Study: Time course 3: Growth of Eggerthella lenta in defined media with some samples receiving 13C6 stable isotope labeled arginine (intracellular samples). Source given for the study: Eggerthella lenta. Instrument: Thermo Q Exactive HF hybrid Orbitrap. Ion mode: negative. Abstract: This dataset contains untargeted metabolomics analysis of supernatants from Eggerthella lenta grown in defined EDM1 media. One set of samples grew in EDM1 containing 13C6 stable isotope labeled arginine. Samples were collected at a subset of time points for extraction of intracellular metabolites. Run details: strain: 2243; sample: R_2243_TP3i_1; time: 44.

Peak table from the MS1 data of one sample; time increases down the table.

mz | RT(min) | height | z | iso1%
237.871 | 7.23 | 2.1e4 | - | -
197.808 | 7.23 | 2.0e4 | - | -
215.869 | 7.23 | 1.9e4 | - | -
101.914 | 7.23 | 1.6e4 | - | -
162.839 | 7.23 | 1.5e4 | - | -
275.888 | 7.23 | 1.5e4 | - | -
419.853 | 7.23 | 1.4e4 | - | -
155.866 | 7.24 | 8.9e4 | - | -
265.851 | 7.24 | 6.3e4 | - | -
165.894 | 7.24 | 6.3e4 | - | -
144.916 | 7.24 | 5.1e4 | - | -
102.949 | 7.24 | 3.6e4 | - | -
171.832 | 7.24 | 2.7e4 | - | -
138.890 | 7.24 | 2.7e4 | - | -
189.932 | 7.24 | 1.8e4 | - | -
299.867 | 7.24 | 1.3e4 | - | -
194.924 | 7.25 | 4.1e4 | - | -
236.817 | 7.25 | 2.3e4 | - | -
192.900 | 7.25 | 2.2e4 | - | -
115.570 | 7.25 | 1.7e4 | - | -
195.811 | 7.25 | 1.6e4 | - | -
236.930 | 7.25 | 1.4e4 | - | -
101.220 | 7.25 | 1.4e4 | - | -
100.915 | 7.27 | 1.8e5 | - | -
130.051 | 7.27 | 1.5e5 | - | -
144.891 | 7.27 | 1.3e5 | - | -
100.930 | 7.27 | 6.7e4 | - | -
116.905 | 7.27 | 5.7e4 | - | -
219.846 | 7.27 | 3.9e4 | - | -
313.837 | 7.27 | 3.7e4 | - | -
121.905 | 7.27 | 3.0e4 | - | -
148.919 | 7.27 | 2.9e4 | - | -
170.833 | 7.27 | 2.3e4 | - | -
243.899 | 7.27 | 1.9e4 | - | -
158.046 | 7.27 | 1.7e4 | - | -
157.863 | 7.27 | 1.6e4 | - | -
154.869 | 7.27 | 1.4e4 | - | -
326.816 | 7.27 | 1.4e4 | - | -
133.924 | 7.27 | 1.4e4 | - | -
115.898 | 7.28 | 2.1e5 | - | -
146.939 | 7.28 | 1.8e5 | - | -
163.897 | 7.28 | 1.7e5 | - | -
216.854 | 7.28 | 1.4e5 | - | -
132.868 | 7.28 | 7.8e4 | - | -
169.834 | 7.28 | 6.2e4 | - | -
294.831 | 7.28 | 5.9e4 | - | -
180.900 | 7.28 | 5.6e4 | - | -
100.928 | 7.28 | 5.4e4 | - | -
275.880 | 7.28 | 4.9e4 | - | -
198.865 | 7.28 | 3.5e4 | - | -
178.903 | 7.28 | 3.2e4 | - | -
136.863 | 7.28 | 3.0e4 | - | -
224.909 | 7.28 | 3.0e4 | - | -
311.834 | 7.28 | 2.9e4 | - | -
119.924 | 7.28 | 2.5e4 | - | -
164.898 | 7.28 | 2.4e4 | - | -
170.871 | 7.28 | 2.2e4 | - | -
196.895 | 7.28 | 2.1e4 | - | -
403.879 | 7.28 | 1.9e4 | - | -
101.915 | 7.28 | 1.9e4 | - | -
128.009 | 7.28 | 1.9e4 | - | -
310.842 | 7.28 | 1.7e4 | - | -
307.856 | 7.28 | 1.4e4 | - | -
244.849 | 7.29 | 1.3e5 | - | -
335.891 | 7.29 | 1.1e5 | - | -
192.929 | 7.29 | 9.4e4 | - | -
234.820 | 7.29 | 7.5e4 | - | -
201.859 | 7.29 | 7.4e4 | - | -
167.837 | 7.29 | 5.8e4 | - | -
160.936 | 7.29 | 5.8e4 | - | -
116.953 | 7.29 | 5.7e4 | - | -
91.020 | 7.29 | 3.7e4 | - | -
131.054 | 7.29 | 3.1e4 | - | -
116.897 | 7.29 | 2.7e4 | - | -
101.937 | 7.29 | 1.7e4 | - | -
386.842 | 7.29 | 1.7e4 | - | -
209.919 | 7.29 | 1.4e4 | - | -
312.836 | 7.30 | 1.2e5 | - | -
199.851 | 7.30 | 5.9e4 | - | -
214.859 | 7.30 | 2.3e4 | - | -
239.872 | 7.30 | 1.7e4 | - | -
277.829 | 7.30 | 1.6e4 | - | -
334.892 | 7.30 | 1.6e4 | - | -
268.878 | 7.30 | 1.4e4 | - | -
289.886 | 7.31 | 2.3e4 | - | -
277.877 | 7.31 | 2.2e4 | - | -
327.860 | 7.31 | 2.1e4 | - | -
372.808 | 7.31 | 2.0e4 | - | -
326.904 | 7.31 | 2.0e4 | - | -
135.903 | 7.31 | 1.8e4 | - | -
295.831 | 7.31 | 1.7e4 | - | -
272.884 | 7.31 | 1.7e4 | - | -
206.906 | 7.31 | 1.5e4 | - | -
200.851 | 7.31 | 1.4e4 | - | -
155.010 | 7.32 | 9.0e4 | - | -
315.938 | 7.32 | 1.4e4 | - | -
174.934 | 7.32 | 1.3e4 | - | -
111.020 | 7.33 | 1.2e5 | - | -
144.917 | 7.33 | 5.6e4 | - | -
214.880 | 7.33 | 4.7e4 | - | -
